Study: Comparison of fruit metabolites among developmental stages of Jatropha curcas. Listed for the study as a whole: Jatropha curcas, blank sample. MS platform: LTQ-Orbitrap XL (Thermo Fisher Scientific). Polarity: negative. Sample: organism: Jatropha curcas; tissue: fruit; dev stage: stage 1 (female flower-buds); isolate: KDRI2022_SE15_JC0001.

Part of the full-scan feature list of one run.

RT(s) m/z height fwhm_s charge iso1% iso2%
1576 667.280 6.3e5 12 1 32 -
1576 385.149 2.0e5 9 - - -
1578 227.128 2.5e5 14 1 13 -
1579 489.269 8.7e5 9 1 29 -
1581 613.342 2.3e5 9 - - -
1581 508.230 2.1e5 9 - - -
1581 661.248 1.9e5 46 - - -
1581 461.238 1.7e5 12 - - -
1583 1415.276 3.1e5 11 1 80 40
1583 607.296 2.3e5 11 1 26 -
1583 299.186 1.8e5 12 - - -
1585 707.134 6.9e5 11 2 87 -
1585 315.014 5.6e5 12 1 18 -
1586 493.243 3.7e5 11 1 27 -
1586 442.924 3.3e5 303 - - -
1586 261.134 1.7e5 9 - - -
1592 408.986 4.0e5 11 1 17 -
1592 528.164 1.8e5 244 - - -
1594 113.024 2.2e5 373 - - -
1594 1161.089 1.7e5 11 1 54 -
1594 433.149 1.7e5 18 - - -
1595 447.222 1.8e5 11 - - -
1595 737.358 1.4e5 14 1 36 -
1599 1161.197 2.8e5 58 1 67 -
1601 387.165 4.0e5 30 - - -
1602 523.238 3.0e5 12 1 17 -
1602 632.284 1.8e5 9 - - -
1604 565.249 8.9e5 9 1 21 7
1606 589.100 1.6e5 23 2 79 -
1608 507.207 3.2e5 11 1 21 -
1608 580.095 3.0e5 26 2 67 -
1609 1179.208 3.2e5 32 1 64 28
1609 623.139 2.4e5 9 1 29 -
1609 495.149 1.6e5 9 - - -
1609 913.426 1.5e5 9 1 37 -
1609 537.269 1.5e5 7 - - -
1611 365.136 2.9e5 9 1 19 -
1613 162.953 1.2e6 120 - - -
1613 447.222 2.4e5 9 - - -
1613 796.331 1.8e5 9 - - -
1613 636.164 1.8e5 11 - - -
1613 483.199 1.6e5 9 - - -
1616 613.118 2.5e5 9 1 36 -
1622 629.105 2.1e5 9 1 42 30
1625 599.232 3.5e5 11 1 27 -
1627 449.274 7.3e5 11 1 17 -
1627 577.284 5.2e5 9 1 31 -
1627 708.141 4.3e5 9 2 55 -
1627 1417.291 1.4e5 11 1 74 39
1627 699.136 1.4e5 18 2 47 -
1629 317.066 5.9e5 9 1 12 -
1629 489.232 1.7e5 9 - - -
1631 128.035 2.8e5 271 - - -
1632 162.953 1.2e6 24 - - -
1632 301.034 4.4e5 14 1 17 -
1632 647.269 3.9e5 9 1 31 -
1632 559.274 2.1e5 9 1 35 -
1639 499.196 2.2e5 10 1 45 -
1641 385.149 2.3e5 8 1 20 -
1641 407.191 1.6e5 12 - - -
1641 451.091 1.5e5 12 - - -
1641 227.124 1.4e5 7 - - -
1643 290.124 3.9e5 14 - - -
1643 539.248 1.6e5 8 - - -
1644 461.107 3.6e5 9 1 18 -
1644 491.284 1.4e5 9 - - -
1646 419.133 3.1e5 9 - - -
1646 406.162 1.5e5 9 - - -
1648 493.227 1.4e5 9 - - -
1648 531.185 1.4e5 14 - - -
1650 519.243 6.5e5 9 1 24 -
1650 597.290 4.6e5 9 1 29 -
1650 305.160 3.5e5 14 1 12 -
1650 585.232 2.9e5 9 1 42 -
1650 631.238 2.7e5 9 1 20 -
1651 162.953 1.1e6 18 - - -
1653 935.077 1.7e5 12 1 63 -
1655 571.050 6.3e5 11 1 28 -
1657 945.446 2.4e5 7 1 43 -
1658 505.227 7.0e5 14 1 22 -
1660 481.112 1.6e5 11 1 33 -
1660 754.376 1.6e5 11 1 31 -
1660 379.139 1.4e5 11 - - -
1662 707.134 3.9e5 11 2 88 -
1662 1415.275 3.2e5 9 1 73 28
1662 595.143 2.3e5 9 1 31 -
1665 571.287 4.6e5 113 - - -
1665 449.217 3.4e5 9 1 28 -
1667 1449.790 2.4e5 225 - - -
1667 377.136 1.5e5 9 - - -
1669 551.357 4.9e5 9 1 37 -
1669 388.212 3.4e5 9 1 29 -
1669 447.258 2.9e5 23 1 22 -
1671 491.212 4.4e5 9 1 22 -
1673 301.201 2.9e5 11 1 15 -
1673 753.353 2.4e5 9 1 40 -
1673 429.081 1.6e5 18 - - -
1674 598.278 2.8e5 11 1 39 -
1676 438.930 5.5e5 180 - - -
1678 433.207 3.0e5 9 - - -
1680 481.300 1.6e5 9 - - -
1681 690.131 3.4e5 12 2 63 -
1681 483.243 2.1e5 11 - - -
1681 185.118 1.8e5 21 - - -
1681 1381.270 1.7e5 12 1 81 46
1683 211.133 5.2e5 23 - - -
1683 477.233 2.6e5 11 1 23 -
1683 689.410 2.2e5 9 1 38 -
1683 545.128 2.1e5 11 1 39 -
1683 661.248 1.5e5 30 1 40 -
1685 629.352 1.5e5 11 1 49 -
1687 247.154 3.6e5 25 - - -
1687 463.123 3.1e5 9 1 14 -
1688 491.212 3.4e5 9 - - -
1688 241.107 2.9e5 9 - - -
1690 113.024 1.8e5 137 - - -
1694 361.186 2.0e5 11 - - -
1694 505.227 1.4e5 9 - - -
1697 417.175 1.6e5 7 - - -
1701 437.238 1.8e5 9 - - -
1703 483.243 9.9e5 9 1 22 -
1703 569.073 2.6e5 257 - - -
1703 693.084 2.3e5 9 1 27 29
1703 571.070 2.0e5 109 - - -
1704 613.285 3.4e5 9 1 37 -
1704 1006.216 2.3e5 11 1 60 -
1704 1315.223 1.8e5 7 1 50 -
1710 333.061 4.9e5 9 1 14 -
1710 323.032 2.0e5 11 - - -
1710 350.051 1.7e5 12 - - -
1710 189.113 1.4e5 18 - - -
1711 636.164 3.8e5 11 1 42 -
1711 459.222 2.5e5 11 1 24 -
1711 507.024 2.2e5 9 1 28 80
1711 583.044 1.8e5 11 - - -
1711 708.141 1.7e5 12 2 75 -
1715 414.155 3.2e5 11 1 26 -
1715 573.362 2.2e5 9 1 36 -
1717 501.211 1.6e5 16 1 27 -
1722 304.112 3.2e5 270 - - -
1722 687.394 2.4e5 9 1 38 -
1726 727.389 2.0e5 11 1 32 -
1726 615.373 1.6e5 14 1 38 -
1729 221.962 2.7e5 361 - - -
1729 1147.690 2.0e5 301 - - -
1729 477.280 1.4e5 58 - - -
1731 1145.683 7.0e5 360 - - -
1731 222.956 5.2e5 358 - - -
1731 1320.650 1.7e5 25 - - -
1733 697.210 1.1e6 356 - - -
1733 394.107 1.1e6 358 1 15 5
1733 568.070 1.1e6 358 - - -
1733 570.067 7.0e5 358 - - -
1733 876.327 4.1e5 339 - - -
1733 341.196 3.6e5 12 - - -
1733 962.496 2.3e5 229 - - -
1733 865.295 1.6e5 194 - - -
1733 441.930 1.4e5 94 - - -
1735 659.393 7.2e5 358 - - -
1735 449.274 5.3e5 17 1 25 -
1736 543.279 2.1e5 12 - - -
1740 571.086 7.5e5 10 1 26 -
1740 634.148 5.9e5 12 1 28 9
1740 348.035 2.5e5 10 - - -
1740 507.005 1.4e5 16 1 24 -
1741 505.008 2.7e5 12 - - -
1741 719.347 2.5e5 9 1 43 -
1741 321.016 1.8e5 16 - - -
1741 219.051 1.4e5 153 - - -
1743 402.227 1.4e5 12 - - -
1745 301.035 7.6e5 19 1 14 -
1745 627.277 2.5e5 10 1 31 -
1747 327.217 2.3e5 12 1 25 -
1747 643.238 1.7e5 10 1 34 -
1747 531.243 1.5e5 9 - - -
1747 673.342 1.5e5 12 - - -
1748 598.278 7.5e5 11 1 32 -
1748 751.374 5.0e5 12 1 44 12
1748 698.213 4.2e5 270 - - -
1748 1179.430 3.2e5 224 - - -
1750 476.277 5.2e5 63 - - -
1750 463.209 3.1e5 11 1 19 -
1750 623.282 1.7e5 12 1 22 -
1754 783.400 2.2e5 12 1 43 -
1754 878.445 1.9e5 9 1 41 -
1754 450.277 1.4e5 9 - - -
1755 499.290 2.3e5 11 1 35 -
1759 207.102 4.6e5 11 1 13 -
1759 592.232 2.3e5 9 1 23 -
1761 225.113 4.7e5 11 1 14 -
1761 243.123 4.4e5 9 - - -
1761 607.251 3.7e5 11 1 27 8
1761 541.300 3.5e5 14 1 29 -
1761 808.331 3.3e5 11 1 34 -
1761 495.199 2.9e5 9 1 28 24
1761 527.321 2.5e5 11 1 23 -
1761 463.092 1.6e5 11 - - -
1761 679.191 1.5e5 7 - - -
1762 397.186 2.5e5 9 - - -
1762 615.373 2.4e5 14 1 24 -
1762 522.218 1.5e5 16 - - -
1764 508.267 3.9e5 9 1 26 -
1764 350.097 2.5e5 360 - - -
1766 660.396 2.6e5 360 - - -
1766 161.960 1.6e5 253 - - -
1768 1319.647 1.9e5 180 - - -
1768 208.063 1.6e5 192 - - -
1770 1178.427 5.3e5 335 - - -
1770 164.950 2.2e5 260 - - -
1771 1146.687 4.7e5 360 - - -
1773 379.139 6.2e5 11 1 19 -
1773 491.212 2.6e5 9 1 18 -
1773 445.243 2.5e5 9 - - -
1777 543.279 5.4e5 12 1 26 -
1780 1448.787 2.7e5 268 - - -
1785 655.441 9.7e5 8 1 37 8
1789 627.277 1.5e5 10 1 32 -
1790 508.267 1.8e5 9 1 17 -
1794 329.232 1.8e5 10 - - -
1797 395.204 1.4e5 13 - - -
1799 407.264 6.8e5 10 1 17 -
1799 1157.543 1.4e5 12 1 84 -
1800 485.311 7.9e5 8 1 32 -
1800 390.212 6.6e5 12 1 20 -
1800 459.222 4.1e5 10 1 19 -
1800 571.347 3.5e5 15 1 32 -
1800 211.134 2.5e5 12 - - -
1800 507.280 1.9e5 10 1 24 -
1800 689.483 1.7e5 8 - - -
1800 229.144 1.6e5 12 - - -
1800 171.102 1.4e5 10 - - -
1802 479.227 2.4e5 12 1 33 -
1802 833.576 1.5e5 7 1 45 -
1804 551.357 7.2e5 10 1 30 -
1805 527.321 2.9e5 19 1 31 -
1807 455.264 9.0e5 8 1 29 -
1809 596.318 8.4e5 9 1 27 -
1809 225.113 5.7e5 10 1 11 -
1811 479.240 1.4e5 19 - - -
1812 613.357 4.9e5 17 1 38 10
1812 591.300 2.3e5 10 1 33 -
1812 1321.646 1.4e5 173 - - -
1814 440.927 7.1e5 180 - - -
1814 782.343 4.1e5 22 1 38 8
1814 653.203 1.8e5 20 1 37 83
1816 329.029 3.5e5 9 1 18 -
1816 164.950 1.8e5 10 - - -
1818 543.279 4.6e5 8 1 29 -
1821 737.358 2.2e5 8 1 36 -
1822 565.300 1.5e5 10 1 49 -
1824 1371.747 1.6e5 18 1 86 40
1826 892.237 9.7e5 10 1 52 10
1826 271.055 7.7e5 13 1 17 -
1826 763.097 5.9e5 11 1 42 52
1826 271.067 5.3e5 11 1 14 -
1826 271.053 4.6e5 13 1 28 -
1826 385.053 1.4e5 21 - - -
1826 271.071 1.4e5 13 - - -
1826 451.123 1.4e5 16 - - -
1827 119.050 1.0e6 13 1 6 -
1827 977.370 5.9e5 11 1 59 18
1827 317.066 5.8e5 11 1 22 -
1827 491.029 4.6e5 18 1 22 60
1827 307.037 3.6e5 16 1 19 33
1827 851.172 2.3e5 11 1 42 -
1827 187.040 2.0e5 13 - - -
1827 607.311 1.8e5 18 1 33 -
1827 1101.387 1.4e5 15 1 51 21
1829 227.071 2.7e5 13 1 13 -
1829 271.046 2.0e5 10 1 27 -
1829 271.073 1.9e5 10 - - -
1829 543.110 1.8e5 8 - - -
1829 339.048 1.6e5 15 - - -
1829 271.075 1.4e5 11 - - -
1831 606.124 4.5e5 16 - - -
1832 334.056 6.7e5 20 1 14 -
1835 1259.269 1.5e5 23 - - -
1837 596.319 1.8e5 12 1 21 -
1837 577.133 1.4e5 10 - - -
1839 535.362 1.6e5 10 1 35 -
1840 563.284 1.6e5 9 1 46 -
1842 968.380 4.7e5 9 1 49 29
1842 1281.512 3.7e5 9 1 65 27
1842 1366.646 3.2e5 9 1 79 26
1842 237.076 3.1e5 10 - - -
1842 1152.372 2.9e5 9 1 58 69
1844 591.246 3.7e5 10 1 37 -
1844 299.186 1.5e5 14 - - -
1846 545.331 3.6e5 14 1 32 -
1846 563.297 3.3e5 14 1 26 38
1846 590.316 3.1e5 12 1 32 -
1847 876.430 4.6e5 14 1 55 13
1847 961.563 3.9e5 14 1 55 20
1847 125.024 2.4e5 19 - - -
1847 609.266 1.9e5 12 - - -
1847 783.347 1.8e5 117 1 32 -
1849 423.002 4.6e5 12 1 23 -
1849 747.290 1.5e5 14 1 44 52
1852 653.203 2.1e5 106 1 32 65
1854 301.071 9.9e5 10 1 14 -
1854 569.331 2.2e5 19 1 37 -
1854 266.964 1.6e5 119 - - -
1856 782.343 4.6e5 123 - - -
1856 152.996 4.5e5 37 - - -
1856 439.269 1.6e5 12 - - -
1859 479.227 6.9e5 10 1 26 -
1859 479.240 1.6e5 82 1 32 -
1861 264.967 2.4e5 22 - - -
1861 435.242 1.7e5 98 1 22 -
1861 867.477 1.6e5 70 1 42 -
1865 325.183 2.3e5 68 - - -
1865 373.168 1.4e5 10 - - -
1868 152.996 3.7e5 79 - - -
1868 411.238 3.1e5 10 - - -
1868 509.310 1.4e5 10 - - -
1871 1241.260 2.1e5 11 1 49 29
1875 151.003 5.6e5 11 - - -
1875 491.029 4.9e5 11 1 27 60
1875 579.105 4.2e5 10 1 34 33
1875 307.037 3.3e5 10 1 17 42
1875 119.050 1.5e5 11 - - -
1876 601.300 1.1e6 8 1 32 6
1876 705.303 4.2e5 11 1 34 -
1876 317.066 2.6e5 11 - - -
1876 271.066 1.9e5 6 - - -
1876 1371.747 1.4e5 13 1 69 -
1878 365.209 7.4e5 11 1 14 27
1878 659.472 6.9e5 8 1 31 7
1878 329.239 1.4e5 15 - - -
1879 678.341 1.2e6 18 1 32 7
1879 763.474 7.4e5 18 1 43 11
1879 549.201 5.7e5 18 1 26 53
1879 535.362 3.0e5 11 1 37 -
1879 392.228 2.5e5 17 - - -
1879 211.133 1.8e5 11 - - -
1879 581.295 1.6e5 8 1 47 -
1889 727.331 5.8e5 15 1 43 11
1895 384.078 1.9e5 265 1 19 -
1896 313.034 5.0e5 12 1 15 -
1896 343.212 2.1e5 16 1 15 -
1896 209.118 2.0e5 16 - - -
1898 227.128 4.5e5 11 1 12 -
1898 543.055 2.3e5 11 1 31 -
1898 447.258 2.0e5 11 - - -
1900 301.071 3.7e5 11 1 17 -
1902 269.045 7.3e5 14 1 16 -
1902 327.217 7.0e5 18 1 22 -
1902 301.201 3.8e5 16 1 22 -
1902 832.404 1.7e5 14 1 42 -
1903 323.186 1.7e5 18 - - -
1903 242.176 1.6e5 9 - - -
1907 874.414 1.6e5 19 1 53 -
1909 951.072 2.0e5 281 - - -
1912 325.201 9.1e5 11 1 18 -
1912 395.110 1.6e5 190 - - -
1914 315.050 2.7e5 16 1 23 -
1914 519.258 2.6e5 9 1 27 -
1916 280.982 8.9e5 12 1 5 -
1917 344.978 1.0e6 12 1 7 -
1917 578.308 2.1e5 11 - - -
1919 634.148 1.5e5 16 1 36 -
1923 543.279 7.5e5 9 1 27 -
1923 481.242 1.6e5 9 - - -
1924 397.258 9.1e5 11 1 20 -
1924 227.128 3.6e5 11 - - -
1930 255.159 1.6e5 11 - - -
1937 179.056 1.3e6 216 - - -
1937 593.262 1.8e5 11 1 24 -
1939 465.224 4.8e5 11 1 19 -
1940 611.281 5.6e5 12 1 32 -
1942 492.271 7.3e5 9 1 22 -
1944 568.070 1.0e6 340 - - -
1944 219.965 4.3e5 381 1 7 -
1947 877.329 1.4e5 170 - - -
1953 1147.690 2.1e5 297 - - -
1962 674.309 9.3e5 12 1 42 7
1962 361.178 6.5e5 9 1 16 32
1962 545.169 6.2e5 12 1 27 64
1962 651.409 5.5e5 9 1 34 -
1962 307.191 4.9e5 10 1 17 -
1962 388.196 4.3e5 12 1 17 -
1962 759.443 3.5e5 10 1 35 -
1963 765.477 2.0e5 10 1 59 -
1965 788.377 4.6e5 16 1 56 10
1967 457.279 2.7e5 16 1 23 -
1967 475.245 2.5e5 16 - - -
1967 502.264 2.1e5 16 1 29 -
1967 659.237 1.6e5 16 1 34 75
1970 285.125 4.5e5 11 1 14 -
1974 465.224 2.1e5 11 - - -
1975 477.211 2.8e5 14 1 23 -
1977 367.211 5.3e5 11 1 20 -
1977 507.294 1.7e5 19 1 36 -
1979 569.073 2.9e5 336 - - -
1981 535.362 8.5e5 11 1 32 6
1981 128.035 2.3e5 219 - - -
1986 609.266 1.9e5 12 1 33 -
1988 561.290 4.2e5 11 1 25 -
1988 445.198 3.8e5 11 1 24 -
1991 329.232 6.2e5 14 1 18 -
